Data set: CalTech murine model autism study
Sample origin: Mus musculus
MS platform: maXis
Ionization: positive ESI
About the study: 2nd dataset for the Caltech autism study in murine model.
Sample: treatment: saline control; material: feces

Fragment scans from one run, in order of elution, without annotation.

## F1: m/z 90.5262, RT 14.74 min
77.997 (36); 79.018 (144); 82.996 (37); 83.997 (33); 87.005 (999); 88.006 (160); 88.023 (491)

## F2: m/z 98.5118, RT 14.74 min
78.000 (69); 79.000 (37); 86.012 (40); 87.004 (632); 88.004 (133); 89.000 (83); 94.998 (50); 95.012 (92); 96.009 (999); 97.010 (346)

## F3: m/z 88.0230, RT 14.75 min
78.001 (999); 86.009 (538)

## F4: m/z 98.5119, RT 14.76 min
86.003 (63); 87.004 (661); 88.005 (106); 88.022 (69); 88.950 (65); 89.001 (31); 90.946 (31); 95.013 (81); 96.009 (999); 97.010 (196)

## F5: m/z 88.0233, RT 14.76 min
78.000 (999); 85.008 (743); 86.007 (581)

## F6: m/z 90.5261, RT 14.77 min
79.018 (70); 82.994 (28); 87.004 (999); 88.004 (85); 88.024 (411)

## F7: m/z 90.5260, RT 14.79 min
78.001 (38); 79.017 (55); 87.004 (999); 88.024 (380)

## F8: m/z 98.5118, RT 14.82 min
78.000 (30); 86.007 (43); 86.975 (20); 87.004 (977); 88.002 (31); 90.945 (28); 95.012 (55); 96.009 (999); 97.008 (44)

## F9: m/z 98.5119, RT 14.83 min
78.000 (35); 86.006 (45); 87.004 (833); 89.992 (27); 90.947 (33); 95.011 (81); 96.009 (999); 97.010 (79)

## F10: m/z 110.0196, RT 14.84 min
77.999 (105); 87.004 (999); 95.011 (64); 96.009 (823); 97.009 (49); 98.014 (107); 99.013 (341); 105.015 (115); 108.017 (41); 110.020 (64)

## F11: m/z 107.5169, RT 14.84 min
86.007 (999); 87.005 (387); 87.095 (172); 93.022 (204); 95.012 (430); 96.009 (994); 97.952 (118); 98.013 (129); 104.019 (301); 105.014 (124)

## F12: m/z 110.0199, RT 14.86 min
77.999 (49); 86.006 (70); 87.004 (999); 95.011 (38); 96.009 (819); 98.014 (128); 99.013 (358); 105.015 (83); 108.018 (38); 110.020 (42)

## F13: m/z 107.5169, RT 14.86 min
78.995 (109); 80.050 (87); 86.005 (782); 87.005 (597); 88.951 (136); 95.010 (999); 96.011 (342); 98.012 (185); 98.951 (125); 104.018 (163)

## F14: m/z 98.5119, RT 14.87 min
77.998 (54); 86.007 (42); 87.004 (839); 90.948 (67); 95.011 (26); 96.010 (999); 97.010 (41)

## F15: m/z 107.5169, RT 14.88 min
77.002 (166); 84.016 (97); 86.008 (999); 87.002 (166); 87.026 (150); 94.034 (91); 95.012 (497); 97.953 (156); 98.015 (126); 103.122 (94)

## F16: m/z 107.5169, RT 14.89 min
77.006 (127); 86.006 (999); 87.004 (778); 90.954 (78); 93.017 (104); 95.011 (316); 96.009 (293); 97.951 (104); 98.016 (98); 102.026 (120)

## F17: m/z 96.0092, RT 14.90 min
86.007 (327); 87.004 (434); 88.952 (78); 90.950 (127); 94.018 (244); 96.010 (999)

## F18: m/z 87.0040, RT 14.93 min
77.002 (302); 87.004 (999)

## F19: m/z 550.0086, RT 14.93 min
115.960 (220); 133.969 (317); 247.931 (81); 470.983 (46); 525.992 (66); 526.502 (55); 526.992 (999); 527.496 (231); 527.992 (58); 538.501 (103)

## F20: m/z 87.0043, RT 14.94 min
78.000 (57); 84.957 (13); 87.005 (999)

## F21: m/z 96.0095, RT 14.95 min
77.002 (42); 77.999 (73); 86.007 (113); 87.004 (999); 90.000 (28); 90.947 (29); 92.950 (38); 96.009 (727)

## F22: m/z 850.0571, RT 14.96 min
175.989 (122); 245.936 (75); 359.948 (79); 543.958 (170); 563.962 (99); 655.972 (140); 675.982 (278); 808.001 (999); 808.995 (176); 850.046 (849)

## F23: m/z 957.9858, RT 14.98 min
155.978 (114); 174.901 (126); 375.922 (118); 496.129 (130); 509.722 (138); 713.966 (181); 834.442 (118); 904.414 (126); 939.006 (130); 957.995 (999)

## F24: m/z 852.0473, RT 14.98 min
245.934 (127); 299.928 (124); 319.932 (111); 543.957 (175); 563.966 (166); 655.974 (145); 675.976 (322); 807.999 (999); 809.019 (162); 850.048 (829)

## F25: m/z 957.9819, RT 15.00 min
87.969 (147); 187.952 (166); 226.891 (260); 230.149 (166); 321.920 (142); 355.915 (213); 601.939 (142); 625.489 (151); 713.952 (246); 957.989 (999)
